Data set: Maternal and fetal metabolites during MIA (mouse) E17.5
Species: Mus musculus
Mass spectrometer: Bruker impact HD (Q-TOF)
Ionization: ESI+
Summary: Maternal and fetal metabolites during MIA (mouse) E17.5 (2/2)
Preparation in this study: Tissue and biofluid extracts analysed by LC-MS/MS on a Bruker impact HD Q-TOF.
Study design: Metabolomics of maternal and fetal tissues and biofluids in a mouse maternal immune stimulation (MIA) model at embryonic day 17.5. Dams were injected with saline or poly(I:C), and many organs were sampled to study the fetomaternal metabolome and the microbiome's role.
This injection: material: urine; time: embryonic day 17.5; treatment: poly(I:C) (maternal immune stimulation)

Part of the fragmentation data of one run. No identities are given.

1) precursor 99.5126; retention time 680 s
    97.011(100)
    88.004(51)
    89.949(13)
    96.012(12)

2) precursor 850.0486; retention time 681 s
    808.002(100)
    850.051(45)
    809.003(26)
    675.983(16)
    543.958(10)
    808.310(7)
    93.067(6)
    195.151(5)
    238.983(5)
    740.526(5)
    846.553(5)
    443.091(5)
    810.021(5)
    175.987(5)
    633.636(5)
    461.988(5)
    807.395(5)
    808.467(5)
    133.973(4)
    807.695(4)
    194.005(4)
    655.971(4)
    511.734(4)
    807.805(4)

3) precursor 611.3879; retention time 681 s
    611.390(100)
    608.906(15)
    87.045(13)
    609.417(12)
    81.031(9)
    341.196(5)
    588.381(4)
    145.080(4)
    417.241(3)
    168.116(3)
    530.682(3)
    243.144(3)
    535.202(3)
    589.392(3)
    80.948(2)
    287.892(2)
    515.342(2)
    559.366(2)
    208.096(2)
    194.892(2)
    261.163(2)
    554.554(2)
    608.342(2)
    609.280(2)
    329.198(2)
    346.326(2)
    488.656(2)

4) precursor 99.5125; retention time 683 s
    97.010(100)
    88.002(26)
    95.911(25)
    98.000(14)

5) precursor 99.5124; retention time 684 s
    97.010(100)
    88.005(60)
    93.132(12)
    92.948(6)

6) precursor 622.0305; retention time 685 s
    622.034(100)
    619.366(29)
    287.951(14)
    108.089(11)
    581.860(11)
    189.067(10)
    395.979(10)
    515.328(9)
    619.069(9)
    208.910(8)
    453.935(8)
    620.351(8)
    254.204(8)
    579.125(8)
    246.937(7)
    598.804(7)
    285.817(7)
    333.946(7)
    483.676(7)
    539.837(7)
    184.891(7)
    254.244(7)
    339.042(7)
    600.605(7)
    446.268(7)
    446.743(7)
    260.839(6)
    373.970(6)

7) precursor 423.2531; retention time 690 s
    395.226(100)
    377.219(48)
    400.234(34)
    359.207(34)
    382.228(33)
    379.217(31)
    397.233(26)
    174.989(25)
    203.019(25)
    169.022(22)
    140.985(19)
    199.027(18)
    217.036(17)
    402.232(17)
    242.860(16)
    380.212(14)
    342.099(14)
    421.230(13)
    283.123(13)
    400.187(13)
    362.204(12)
    396.245(12)
    189.008(12)
    197.069(12)
    169.054(11)
    293.131(11)
    338.687(11)
    378.206(11)

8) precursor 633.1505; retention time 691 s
    633.149(100)
    373.097(13)
    225.043(11)
    357.074(10)
    631.407(6)
    223.064(6)
    300.061(6)
    356.065(5)
    371.091(4)
    299.062(4)
    585.394(4)
    213.154(4)
    145.084(4)
    362.027(4)
    305.027(3)
    604.417(3)
    359.921(3)
    117.078(3)
    319.229(3)
    91.058(3)
    355.060(3)
    375.221(3)
    450.122(3)
    184.889(3)
    318.234(3)
    448.021(3)
    224.071(3)
    437.830(3)

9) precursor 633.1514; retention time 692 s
    633.151(100)
    225.047(8)
    359.024(7)
    373.099(7)
    87.043(7)
    227.045(6)
    203.101(5)
    226.041(5)
    371.104(5)
    374.095(5)
    268.984(5)
    299.062(4)
    375.100(4)
    223.060(4)
    253.200(4)
    111.023(4)
    224.067(4)
    356.368(4)
    356.080(4)
    357.086(4)
    281.051(4)
    372.096(3)
    97.066(3)
    175.140(3)
    101.097(3)
    169.049(3)
    370.697(3)
    391.121(3)

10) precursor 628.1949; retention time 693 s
    371.104(100)
    355.074(90)
    87.044(75)
    223.065(68)
    299.061(62)
    285.006(51)
    300.067(49)
    445.119(40)
    286.010(28)
    625.395(26)
    373.098(25)
    356.064(21)
    372.095(19)
    361.306(19)
    281.048(16)
    287.008(16)
    372.831(16)
    297.079(15)
    349.071(14)
    303.023(14)
    626.418(14)
    352.866(13)
    359.018(13)
    357.078(13)
    438.702(13)
    226.042(12)
    258.164(12)
    297.055(12)

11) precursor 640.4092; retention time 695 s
    640.413(100)
    638.444(10)
    637.929(9)
    638.397(5)
    87.044(5)
    203.130(5)
    229.142(4)
    617.389(3)
    399.112(3)
    258.164(2)
    600.102(2)
    617.908(2)
    197.108(2)
    255.159(2)
    341.208(2)
    377.017(2)
    589.397(2)
    139.072(2)
    235.168(2)
    212.239(2)
    637.147(2)
    101.094(1)
    156.019(1)
    287.182(1)
    589.342(1)
    107.970(1)
    424.725(1)
    229.116(1)

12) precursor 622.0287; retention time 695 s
    622.026(100)
    619.365(58)
    87.042(36)
    620.356(27)
    245.937(23)
    407.293(19)
    573.361(18)
    619.431(16)
    284.818(13)
    328.792(13)
    235.157(12)
    115.964(11)
    293.262(11)
    481.978(11)
    274.876(11)
    541.029(11)
    212.914(10)
    562.665(10)
    618.939(10)
    233.173(9)
    549.654(9)
    393.973(9)
    586.622(9)
    604.422(9)
    167.936(8)
    275.843(8)
    288.922(8)
    344.783(8)

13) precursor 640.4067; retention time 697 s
    640.410(100)
    638.429(19)
    637.930(17)
    87.046(10)
    258.155(8)
    287.184(6)
    200.124(5)
    391.315(5)
    637.437(5)
    556.131(4)
    558.578(4)
    345.224(4)
    126.054(4)
    226.118(4)
    171.013(3)
    465.297(3)
    533.343(3)
    555.384(3)
    482.884(3)
    170.977(3)
    374.182(3)
    590.396(3)
    225.058(3)
    359.036(3)
    138.905(3)
    203.126(3)
    404.755(3)
    475.275(3)

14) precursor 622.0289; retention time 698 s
    622.031(100)
    620.363(28)
    540.008(18)
    619.364(15)
    189.108(13)
    413.977(11)
    87.046(11)
    286.856(10)
    455.991(10)
    615.751(10)
    519.684(9)
    162.966(8)
    447.313(8)
    563.067(8)
    618.399(8)
    90.968(8)
    267.942(8)
    257.227(8)
    509.736(8)
    226.976(7)
    291.937(7)
    445.063(7)
    123.997(7)
    284.736(7)
    287.949(7)
    320.224(7)
    555.634(7)
    619.400(7)

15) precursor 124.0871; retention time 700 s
    124.085(100)
    115.966(20)
    116.972(18)
    109.006(9)
    101.948(8)
    100.006(7)

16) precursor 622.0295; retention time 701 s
    622.032(100)
    619.369(57)
    620.383(13)
    441.297(11)
    539.926(11)
    474.674(10)
    384.215(10)
    404.778(10)
    413.970(9)
    549.499(9)
    559.551(9)
    574.876(9)
    396.757(8)
    90.977(8)
    258.884(8)
    452.719(8)
    619.320(8)
    304.816(8)
    320.182(8)
    528.596(8)
    539.986(8)
    175.133(8)
    541.522(8)
    168.001(7)
    372.747(7)
    167.147(7)
    245.941(7)
    370.853(7)

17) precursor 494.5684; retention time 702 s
    494.568(100)
    296.880(9)
    492.226(7)
    401.372(6)
    254.280(6)
    363.784(6)
    248.905(6)
    269.289(6)
    476.256(6)
    330.832(5)
    263.836(5)
    382.762(5)
    430.133(5)
    129.980(4)
    230.043(4)
    386.681(4)
    438.322(4)
    140.062(4)
    251.909(4)
    349.731(4)
    409.699(4)
    422.717(4)
    486.129(4)
    370.679(3)
    432.983(3)
    310.849(3)
    368.689(3)
    284.807(3)

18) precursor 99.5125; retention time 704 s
    97.010(100)
    98.008(36)
    88.003(10)
    89.999(8)

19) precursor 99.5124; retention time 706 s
    97.011(100)
    88.004(26)
    89.003(18)
    97.997(18)

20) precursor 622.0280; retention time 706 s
    622.034(100)
    619.371(36)
    620.363(24)
    284.819(19)
    540.006(17)
    146.116(12)
    469.672(10)
    184.891(10)
    353.928(9)
    357.783(9)
    497.736(9)
    573.374(9)
    288.923(8)
    455.065(8)
    612.791(8)
    618.892(8)
    470.431(8)
    283.826(7)
    289.844(7)
    470.826(7)
    471.937(7)
    425.706(6)
    460.787(6)
    574.363(6)
    620.433(6)
    216.921(6)
    349.249(6)
    379.074(6)

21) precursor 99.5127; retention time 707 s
    99.512(100)
    97.009(79)
    88.002(19)
    98.006(19)
    97.512(15)
    83.369(9)
    95.192(9)
    88.502(8)

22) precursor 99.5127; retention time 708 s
    88.005(100)
    97.008(54)
    87.961(43)
    92.943(20)

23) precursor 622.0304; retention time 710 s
    622.033(100)
    619.366(55)
    619.436(20)
    157.124(17)
    620.352(16)
    582.825(15)
    587.645(12)
    274.926(11)
    469.314(11)
    414.035(11)
    140.069(10)
    208.915(10)
    361.665(10)
    451.374(10)
    543.014(10)
    269.813(9)
    415.972(9)
    177.120(9)
    88.047(8)
    331.963(8)
    452.408(8)
    557.605(8)
    587.958(8)
    99.080(8)
    448.460(8)
    235.166(8)
    316.261(8)
    389.242(8)

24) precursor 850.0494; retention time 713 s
    807.997(100)
    850.045(53)
    809.011(19)
    675.977(9)
    175.140(7)
    190.904(6)
    246.921(6)
    807.885(5)
    384.745(5)
    300.324(4)
    368.983(4)
    175.991(4)
    182.965(4)
    263.179(4)
    767.945(4)
    317.946(4)
    680.566(4)
    778.495(4)

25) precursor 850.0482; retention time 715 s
    807.998(100)
    850.041(39)
    675.975(17)
    808.892(7)
    543.969(7)
    451.925(6)
    204.155(5)
    633.568(5)
    809.000(5)
    208.901(4)
    233.177(4)
    80.948(4)
    574.828(4)
    828.205(4)
    285.799(4)
    288.000(4)
    615.600(4)

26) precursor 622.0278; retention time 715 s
    622.024(100)
    619.372(77)
    620.393(25)
    476.000(24)
    82.946(23)
    444.720(21)
    284.810(19)
    206.144(18)
    620.342(18)
    177.122(17)
    393.962(16)
    415.978(16)
    487.315(16)
    457.960(15)
    87.045(14)
    394.958(14)
    115.968(13)
    168.079(13)
    478.015(13)
    558.016(13)
    157.119(12)
    316.259(12)
    620.440(12)
    311.944(12)
    545.053(12)
    267.939(11)
    272.849(11)
    422.743(11)

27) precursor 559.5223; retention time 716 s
    559.515(100)
    368.713(7)
    206.145(6)
    447.948(6)
    557.447(6)
    284.826(6)
    553.868(6)
    88.047(5)
    536.650(5)
    184.886(5)
    490.726(5)
    553.137(5)
    302.215(5)
    394.864(5)
    309.847(4)
    372.144(4)
    537.862(4)
    400.905(4)
    413.253(4)
    557.535(4)
    342.777(4)
    405.754(4)
    432.743(4)
    107.967(4)
    173.150(4)
    369.794(4)
    411.272(4)
    492.695(4)

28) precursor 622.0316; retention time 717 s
    622.030(100)
    620.373(68)
    619.353(62)
    184.888(32)
    160.115(25)
    619.306(25)
    450.841(20)
    618.437(19)
    393.986(18)
    454.092(17)
    581.555(17)
    80.949(15)
    87.044(15)
    558.011(15)
    290.827(14)
    225.932(13)
    513.722(13)
    528.663(13)
    209.118(13)
    249.218(13)
    229.990(12)
    555.665(12)
    157.121(12)
    612.440(12)
    118.095(11)
    292.828(11)
    417.235(11)
    190.895(11)

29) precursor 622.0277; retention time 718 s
    622.032(100)
    619.368(80)
    190.904(16)
    619.442(14)
    284.813(12)
    513.251(11)
    620.384(11)
    248.050(10)
    477.984(10)
    574.370(10)
    619.261(10)
    162.911(10)
    379.029(10)
    558.928(9)
    146.114(9)
    240.161(9)
    500.792(9)
    619.035(9)
    245.940(8)
    282.855(8)
    348.142(8)
    418.961(7)
    573.356(7)
    91.044(7)
    319.844(7)
    432.154(7)
    333.938(6)
    454.693(6)

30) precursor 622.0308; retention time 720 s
    622.031(100)
    619.366(34)
    620.364(28)
    618.412(18)
    620.436(14)
    618.916(14)
    537.623(12)
    558.613(12)
    212.214(11)
    452.734(11)
    194.967(10)
    573.358(10)
    300.823(9)
    595.387(8)
    190.986(8)
    284.815(8)
    574.345(8)
    391.982(8)
    559.534(8)
    242.842(8)
    435.356(8)
    286.824(7)
    155.014(7)
    388.265(7)
    477.996(7)
    190.903(7)
    196.959(7)
    287.951(7)

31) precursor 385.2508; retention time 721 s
    383.278(100)
    160.997(31)
    370.370(29)
    338.344(29)
    275.119(23)
    383.371(18)
    120.967(18)
    343.819(18)
    169.949(16)
    338.309(16)
    273.120(15)
    338.077(15)
    383.231(13)
    115.965(13)
    369.294(13)
    383.409(13)
    374.849(10)
    382.900(10)
    269.146(10)
    343.068(10)
    365.802(7)

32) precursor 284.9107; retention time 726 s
    261.893(100)
    238.883(89)
    256.890(89)
    242.987(61)
    228.897(46)
    231.885(37)
    234.899(37)
    172.987(34)
    203.907(34)
    210.882(33)
    253.902(33)
    219.891(32)
    283.323(31)
    242.285(28)
    244.191(28)
    115.962(24)
    252.910(24)
    263.860(24)
    282.963(24)
    279.919(23)
    116.968(22)
    258.887(22)
    220.862(21)
    283.145(21)
    215.889(20)
    245.934(20)
    281.896(20)
    282.888(20)

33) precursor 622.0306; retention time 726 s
    622.027(100)
    285.814(28)
    619.362(26)
    274.937(20)
    620.366(19)
    284.817(17)
    190.903(14)
    163.084(13)
    154.041(12)
    212.919(12)
    159.136(12)
    247.942(12)
    302.712(12)
    87.038(10)
    452.844(10)
    595.708(10)
    162.902(10)
    180.870(10)
    331.954(10)
    484.488(10)
    573.358(10)
    596.228(10)
    107.953(9)
    415.972(9)
    430.762(9)
    558.256(9)
    281.901(9)
    458.990(9)

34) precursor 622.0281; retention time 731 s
    622.025(100)
    619.366(53)
    620.373(16)
    573.356(13)
    476.008(11)
    477.983(10)
    87.043(9)
    331.954(9)
    191.958(9)
    618.391(9)
    320.980(8)
    557.609(8)
    233.046(7)
    574.368(7)
    245.936(7)
    575.362(7)
    314.767(6)
    309.953(6)
    351.961(6)
    190.911(6)
    290.800(6)
    457.277(6)
    589.377(6)
    612.422(6)
    232.919(5)
    290.936(5)
    292.296(5)
    305.875(5)

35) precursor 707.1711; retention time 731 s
    707.172(100)
    87.045(13)
    261.164(8)
    175.132(8)
    373.090(7)
    108.084(7)
    299.060(7)
    705.467(7)
    184.073(6)
    663.455(6)
    203.122(6)
    291.217(6)
    218.155(6)
    356.065(6)
    703.567(6)
    607.383(5)
    388.744(5)
    608.385(5)
    682.485(5)
    445.132(5)
    704.977(5)
    321.101(5)
    704.147(4)
    704.216(4)
    301.062(4)
    214.988(4)
    284.031(4)
    223.062(4)

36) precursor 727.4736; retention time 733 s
    727.474(100)
    685.437(47)
    724.997(18)
    686.434(18)
    725.493(13)
    87.043(6)
    704.479(6)
    704.963(5)
    687.441(4)
    664.468(3)
    705.978(2)
    705.474(2)
    675.444(2)
    685.359(2)
    496.265(2)
    647.386(2)

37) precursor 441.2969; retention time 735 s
    441.303(100)
    352.679(15)
    438.497(14)
    353.674(13)
    345.761(13)
    208.041(12)
    399.231(12)
    389.706(12)
    184.874(11)
    371.124(11)
    438.454(11)
    191.146(10)
    353.180(9)
    390.848(9)
    190.902(9)
    307.004(9)
    438.378(9)
    191.983(8)
    439.465(8)
    354.176(8)
    422.346(7)
    281.108(7)
    189.012(7)
    392.740(7)
    423.324(7)
    101.032(7)
    162.906(7)
    232.048(7)

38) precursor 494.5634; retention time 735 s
    494.565(100)
    409.901(5)
    379.721(5)
    422.704(5)
    87.049(4)
    95.084(4)
    284.807(4)
    445.737(4)
    191.907(4)
    492.250(4)
    492.650(4)
    368.676(3)
    482.318(3)
    491.417(3)
    492.543(3)
    278.026(3)
    475.397(3)
    367.213(3)
    461.486(3)
    336.776(3)
    352.910(3)
    487.769(3)
    404.727(2)
    474.224(2)
    431.730(2)

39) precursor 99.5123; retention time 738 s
    97.008(100)
    98.009(23)
    88.007(22)
    78.999(18)

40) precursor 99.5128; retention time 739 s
    97.009(100)
    88.005(30)
    98.010(7)
    76.933(5)

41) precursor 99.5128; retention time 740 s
    97.009(100)
    92.944(6)

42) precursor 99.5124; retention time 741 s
    97.010(100)
    97.039(15)
    88.005(13)
    97.113(5)

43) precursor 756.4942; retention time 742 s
    756.491(100)
    754.016(14)
    754.519(9)
    733.997(5)
    734.494(4)
    87.044(3)
    704.471(3)
    711.957(2)
    733.493(2)
    341.201(2)
    734.998(2)
    754.149(2)
    705.472(1)
    591.379(1)
    184.892(1)
    754.946(1)
    203.130(1)
    675.451(1)
    184.070(1)
    623.231(1)
    754.242(1)
    399.231(1)
    592.343(1)
    630.542(1)
    705.437(1)
    99.078(1)
    371.239(1)
    391.018(1)

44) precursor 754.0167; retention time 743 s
    754.016(100)
    87.044(55)
    733.492(17)
    733.999(16)
    734.992(14)
    704.477(13)
    751.542(12)
    734.487(11)
    184.075(8)
    573.364(8)
    441.269(8)
    610.121(8)
    585.245(8)
    752.011(7)
    750.522(7)
    647.422(7)
    204.122(6)
    446.718(6)
    285.211(6)
    752.041(6)

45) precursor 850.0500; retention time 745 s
    808.000(100)
    850.052(47)
    809.000(29)
    675.977(11)
    563.970(8)
    848.434(8)
    846.583(7)
    694.007(6)
    339.949(6)
    245.941(6)
    385.272(6)
    810.008(6)
    441.291(6)
    451.947(6)
    81.029(6)
    246.917(6)
    292.009(6)
    835.015(6)
    247.931(5)
    425.193(5)
    686.443(5)
    845.602(5)
    847.587(5)
    543.960(5)
    676.968(5)
    821.090(5)
    226.046(5)
    785.817(5)

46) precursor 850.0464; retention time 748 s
    808.005(100)
    807.926(14)
    809.007(13)
    245.932(11)
    184.080(9)
    320.917(7)
    693.997(7)
    845.603(7)
    846.577(7)
    846.094(7)
    441.302(6)
    815.580(6)
    319.942(6)
    583.963(6)
    284.807(6)
    164.960(5)
    173.982(5)
    847.598(5)
    359.947(5)
    563.973(5)
    655.971(5)
    676.990(5)
    685.423(5)
    686.438(5)
    690.621(5)
    808.214(5)
    848.011(5)
    184.178(4)

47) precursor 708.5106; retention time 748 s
    708.515(100)
    705.470(90)
    706.146(78)
    706.474(59)
    495.264(59)
    663.454(56)
    705.798(47)
    607.393(46)
    439.201(40)
    383.135(37)
    608.393(28)
    496.268(28)
    664.454(28)
    704.973(25)
    706.838(23)
    551.323(23)
    184.891(22)
    440.215(22)
    87.043(17)
    184.078(17)
    495.107(17)
    683.416(17)
    186.119(15)
    529.188(15)
    189.130(14)
    364.258(14)
    175.131(13)
    706.563(13)

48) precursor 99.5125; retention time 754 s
    97.010(100)
    88.004(40)
    98.012(27)
    93.001(14)
    83.085(14)
    78.998(10)

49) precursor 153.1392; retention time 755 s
    153.139(100)
    152.064(14)
    152.041(12)
    153.101(9)
    153.035(5)

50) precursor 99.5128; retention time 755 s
    97.010(100)
    98.008(20)
    88.004(7)

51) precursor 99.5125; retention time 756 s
    97.010(100)
    88.006(46)
    89.003(14)
    92.948(8)
